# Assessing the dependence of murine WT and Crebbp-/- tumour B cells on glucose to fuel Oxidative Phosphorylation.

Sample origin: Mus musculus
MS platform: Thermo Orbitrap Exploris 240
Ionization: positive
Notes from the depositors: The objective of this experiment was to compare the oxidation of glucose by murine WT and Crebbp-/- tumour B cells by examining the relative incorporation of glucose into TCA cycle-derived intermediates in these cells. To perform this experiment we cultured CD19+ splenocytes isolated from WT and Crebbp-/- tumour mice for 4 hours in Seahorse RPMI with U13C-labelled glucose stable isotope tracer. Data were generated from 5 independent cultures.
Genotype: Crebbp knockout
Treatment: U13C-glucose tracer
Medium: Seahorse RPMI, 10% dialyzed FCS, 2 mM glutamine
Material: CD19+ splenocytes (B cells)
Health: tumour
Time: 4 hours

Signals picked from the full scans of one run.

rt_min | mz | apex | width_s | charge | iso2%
5.91 | 116.071 | 2.5e7 | 5 | - | -
5.96 | 100.076 | 5.2e6 | 16 | - | -
6.00 | 116.071 | 1.7e8 | 5 | 1 | -
6.00 | 70.065 | 3.7e6 | 5 | - | -
6.02 | 202.078 | 1.7e6 | 44 | - | -
6.06 | 116.071 | 2.1e8 | 7 | 1 | 1
6.06 | 117.074 | 1.3e7 | 7 | 1 | 7
6.06 | 327.159 | 8.9e6 | 19 | 1 | 5
6.06 | 70.065 | 5.2e6 | 6 | 1 | 1
6.06 | 194.085 | 1.7e6 | 24 | - | -
6.06 | 445.165 | 1.4e6 | 92 | 1 | -
6.06 | 95.061 | 1.3e6 | 8 | - | -
6.13 | 104.071 | 1.6e6 | 7 | - | -
6.13 | 116.073 | 1.4e6 | 7 | - | -
6.19 | 116.071 | 8.6e7 | 6 | - | -
6.19 | 112.087 | 2.1e6 | 15 | - | -
6.19 | 95.061 | 1.5e6 | 12 | - | -
6.20 | 85.076 | 1.2e6 | 4 | - | -
6.20 | 103.087 | 1.2e6 | 4 | - | -
6.23 | 104.071 | 2.5e6 | 19 | - | -
6.30 | 100.076 | 5.0e6 | 7 | - | -
6.30 | 234.077 | 3.0e6 | 17 | - | -
6.31 | 214.091 | 3.4e6 | 16 | - | -
6.39 | 182.081 | 4.9e6 | 10 | 1 | -
6.39 | 163.116 | 1.4e6 | 6 | - | -
6.40 | 100.076 | 5.3e6 | 5 | - | -
6.40 | 122.081 | 2.7e6 | 7 | 1 | -
6.42 | 214.091 | 3.7e6 | 11 | 1 | -
6.49 | 162.112 | 7.8e7 | 6 | 1 | 1
6.53 | 100.076 | 5.3e6 | 10 | - | -
6.56 | 179.041 | 1.4e6 | 14 | - | -
6.59 | 160.133 | 1.7e7 | 10 | 1 | 1
6.59 | 713.067 | 9.2e6 | 11 | 1 | 79
6.59 | 711.070 | 7.4e6 | 11 | 1 | -
6.59 | 717.061 | 4.1e6 | 11 | 1 | 42
6.59 | 709.073 | 3.6e6 | 11 | 1 | -
6.59 | 338.050 | 1.9e6 | 12 | - | -
6.59 | 340.047 | 1.7e6 | 11 | - | -
6.59 | 177.043 | 1.3e6 | 5 | - | -
6.63 | 146.118 | 1.4e6 | 7 | 1 | -
6.71 | 194.085 | 1.2e6 | 24 | - | -
6.73 | 112.087 | 1.8e6 | 7 | - | -
6.73 | 95.061 | 1.3e6 | 7 | - | -
6.74 | 100.076 | 5.1e6 | 10 | - | -
6.76 | 194.085 | 1.3e6 | 5 | - | -
6.77 | 214.091 | 3.3e6 | 17 | - | -
6.77 | 194.118 | 1.7e6 | 41 | - | -
6.80 | 112.087 | 2.2e6 | 8 | - | -
6.83 | 100.076 | 4.9e6 | 6 | - | -
6.86 | 100.076 | 5.0e6 | 3 | - | -
6.86 | 95.061 | 1.6e6 | 8 | - | -
6.86 | 194.085 | 1.3e6 | 8 | - | -
6.90 | 104.071 | 5.9e6 | 14 | - | -
6.91 | 112.087 | 2.1e6 | 8 | - | -
6.96 | 100.076 | 5.1e6 | 6 | - | -
6.96 | 95.061 | 1.6e6 | 9 | - | -
6.97 | 171.113 | 4.6e6 | 47 | - | -
7.04 | 104.071 | 5.0e6 | 5 | - | -
7.07 | 104.071 | 5.7e6 | 5 | - | -
7.07 | 100.076 | 5.0e6 | 8 | - | -
7.07 | 112.087 | 2.3e6 | 5 | - | -
7.07 | 315.159 | 1.4e6 | 40 | - | -
7.10 | 120.066 | 1.8e6 | 4 | - | -
7.14 | 120.066 | 7.4e6 | 7 | - | -
7.17 | 120.066 | 7.5e6 | 9 | 1 | 1
7.17 | 423.183 | 3.3e6 | 41 | 1 | 2
7.19 | 234.077 | 7.6e6 | 34 | 1 | 5
7.19 | 104.071 | 5.3e6 | 6 | - | -
7.19 | 445.165 | 4.1e6 | 28 | 1 | -
7.25 | 100.076 | 5.1e6 | 5 | - | -
7.33 | 104.071 | 6.9e6 | 7 | - | -
7.33 | 132.066 | 5.7e6 | 4 | - | -
7.33 | 112.087 | 2.9e6 | 10 | - | -
7.33 | 194.118 | 2.2e6 | 64 | 1 | -
7.33 | 95.061 | 2.1e6 | 10 | - | -
7.33 | 194.085 | 1.4e6 | 7 | - | -
7.41 | 126.022 | 1.8e7 | 5 | 1 | 5
7.41 | 100.076 | 5.4e6 | 5 | - | -
7.41 | 251.037 | 2.9e6 | 9 | 1 | 9
7.41 | 133.069 | 2.7e6 | 8 | 1 | -
7.42 | 501.066 | 1.4e6 | 9 | 1 | 18
7.42 | 626.081 | 1.2e6 | 8 | 1 | 23
7.44 | 343.153 | 8.0e6 | 11 | 1 | 4
7.44 | 86.060 | 1.7e6 | 6 | 1 | -
7.45 | 132.066 | 4.9e7 | 5 | - | -
7.45 | 214.091 | 5.1e6 | 43 | - | -
7.45 | 93.065 | 4.2e6 | 4 | - | -
7.45 | 112.087 | 2.5e6 | 6 | - | -
7.45 | 95.061 | 1.7e6 | 8 | - | -
7.45 | 194.085 | 1.6e6 | 25 | - | -
7.47 | 126.022 | 1.7e7 | 9 | - | -
7.48 | 93.065 | 7.8e6 | 3 | - | -
7.50 | 132.076 | 6.2e7 | 4 | - | -
7.50 | 258.110 | 7.5e6 | 9 | 1 | 1
7.51 | 132.066 | 2.4e7 | 4 | - | -
7.51 | 93.065 | 1.0e7 | 8 | - | -
7.51 | 90.055 | 5.1e6 | 8 | 1 | 11
7.55 | 132.077 | 7.6e7 | 6 | 1 | -
7.55 | 343.164 | 1.3e6 | 7 | 1 | -
7.56 | 95.061 | 1.5e6 | 18 | - | -
7.58 | 234.077 | 4.5e6 | 6 | - | -
7.67 | 234.077 | 5.9e6 | 23 | 1 | 5
7.67 | 104.071 | 4.2e6 | 12 | - | -
7.67 | 112.087 | 2.0e6 | 11 | - | -
7.67 | 217.129 | 1.8e6 | 5 | - | -
7.69 | 156.077 | 2.8e6 | 13 | - | -
7.70 | 146.118 | 3.9e6 | 8 | 1 | 6
7.70 | 445.165 | 2.9e6 | 14 | 1 | 8
7.73 | 130.050 | 1.1e7 | 4 | 1 | -
7.73 | 112.087 | 1.9e6 | 5 | - | -
7.75 | 169.058 | 4.0e6 | 4 | - | -
7.76 | 84.044 | 3.0e6 | 4 | - | -
7.80 | 112.087 | 2.0e6 | 16 | - | -
7.81 | 133.061 | 1.2e6 | 4 | - | -
7.83 | 147.076 | 1.6e8 | 9 | 1 | 1
7.83 | 130.050 | 3.8e7 | 9 | 1 | 1
7.83 | 148.080 | 9.1e6 | 9 | 1 | 1
7.83 | 358.164 | 7.7e6 | 11 | 1 | 5
7.83 | 100.076 | 5.1e6 | 8 | - | -
7.83 | 84.045 | 4.7e6 | 6 | 1 | -
7.83 | 101.071 | 1.6e6 | 4 | 1 | -
7.84 | 169.058 | 4.9e6 | 8 | 1 | -
7.84 | 212.099 | 1.2e6 | 4 | - | -
7.92 | 133.061 | 9.1e6 | 8 | 1 | 1
7.93 | 348.070 | 3.2e6 | 9 | 1 | 8
7.93 | 559.158 | 1.6e6 | 8 | 1 | 12
7.93 | 353.087 | 1.6e6 | 9 | 1 | 11
7.95 | 147.076 | 4.1e7 | 5 | - | -
7.95 | 104.071 | 8.3e6 | 5 | - | -
7.95 | 156.077 | 2.1e6 | 9 | - | -
8.00 | 87.044 | 3.0e6 | 4 | - | -
8.01 | 104.071 | 2.4e7 | 4 | - | -
8.01 | 86.060 | 3.0e6 | 5 | - | -
8.03 | 90.055 | 1.9e6 | 7 | 1 | -
8.04 | 184.073 | 3.2e6 | 6 | - | -
8.04 | 194.085 | 1.6e6 | 11 | - | -
8.06 | 104.071 | 2.8e7 | 5 | 1 | 1
8.06 | 87.044 | 4.1e6 | 6 | 1 | 1
8.06 | 86.060 | 3.4e6 | 5 | 1 | -
8.06 | 112.087 | 2.0e6 | 6 | - | -
8.06 | 105.074 | 1.4e6 | 9 | 1 | -
8.07 | 315.159 | 3.0e6 | 10 | 1 | 5
8.07 | 330.073 | 2.7e6 | 14 | - | -
8.09 | 308.091 | 1.6e7 | 11 | 1 | 5
8.09 | 519.179 | 2.4e6 | 10 | 1 | 8
8.11 | 184.073 | 7.0e6 | 4 | - | -
8.11 | 100.076 | 5.3e6 | 4 | - | -
8.14 | 102.055 | 1.4e6 | 5 | - | -
8.14 | 118.086 | 1.2e6 | 23 | 1 | -
8.15 | 112.087 | 2.0e6 | 7 | - | -
8.17 | 149.064 | 4.9e6 | 3 | - | -
8.17 | 106.050 | 1.5e6 | 8 | - | -
8.17 | 151.070 | 1.3e6 | 4 | 1 | 5
8.20 | 184.073 | 1.6e7 | 6 | 1 | -
8.20 | 102.055 | 2.1e6 | 4 | 1 | -
8.20 | 194.085 | 2.0e6 | 23 | 1 | 5
8.21 | 212.095 | 1.2e8 | 39 | 1 | 5
8.21 | 148.060 | 6.7e7 | 9 | 1 | 6
8.21 | 84.045 | 2.7e6 | 9 | 1 | 6
8.21 | 359.148 | 2.1e6 | 10 | 1 | 8
8.23 | 234.077 | 4.3e6 | 11 | - | -
8.23 | 95.061 | 1.5e6 | 5 | - | -
8.24 | 212.099 | 2.2e6 | 4 | 1 | 41
8.27 | 95.061 | 1.6e6 | 36 | - | -
8.29 | 100.076 | 5.4e6 | 8 | - | -
8.29 | 202.078 | 1.8e6 | 134 | - | -
8.32 | 184.067 | 2.6e6 | 9 | - | -
8.35 | 206.055 | 3.6e6 | 10 | - | -
8.35 | 184.078 | 2.4e6 | 9 | - | -
8.35 | 389.122 | 1.9e6 | 9 | 1 | -
8.37 | 367.139 | 6.7e7 | 7 | 1 | 2
8.37 | 185.077 | 2.6e7 | 6 | 1 | -
8.37 | 100.076 | 5.4e6 | 4 | - | -
8.37 | 427.106 | 4.9e6 | 9 | 1 | 4
8.37 | 578.228 | 3.6e6 | 6 | 1 | -
8.37 | 550.206 | 2.0e6 | 5 | 1 | -
8.38 | 184.073 | 4.9e8 | 10 | 1 | 1
8.38 | 202.078 | 2.5e6 | 168 | - | -
8.40 | 395.161 | 2.1e7 | 13 | 1 | 2
8.41 | 100.076 | 5.0e6 | 6 | - | -
8.43 | 262.051 | 9.3e6 | 16 | 1 | 4
8.46 | 134.045 | 1.0e7 | 8 | 1 | 7
8.55 | 148.060 | 1.4e6 | 7 | - | -
8.57 | 171.113 | 3.1e6 | 23 | - | -
8.63 | 104.071 | 3.8e6 | 20 | - | -
8.64 | 100.076 | 5.1e6 | 5 | - | -
8.69 | 234.077 | 5.6e6 | 14 | - | -
8.71 | 100.076 | 4.9e6 | 8 | - | -
8.71 | 445.165 | 2.1e6 | 19 | 1 | 9
8.76 | 399.145 | 3.7e6 | 24 | 1 | 7
8.76 | 404.161 | 1.2e6 | 15 | 1 | 15
8.77 | 100.076 | 4.5e6 | 4 | - | -
8.85 | 100.076 | 4.9e6 | 5 | - | -
8.87 | 104.071 | 4.0e6 | 20 | - | -
8.87 | 171.113 | 3.2e6 | 87 | - | -
8.88 | 100.076 | 5.0e6 | 13 | - | -
8.90 | 112.087 | 1.9e6 | 14 | - | -
8.95 | 433.054 | 1.3e6 | 10 | 1 | 12
8.96 | 239.125 | 3.7e6 | 10 | 1 | 13
8.96 | 428.037 | 2.9e6 | 9 | 1 | 9
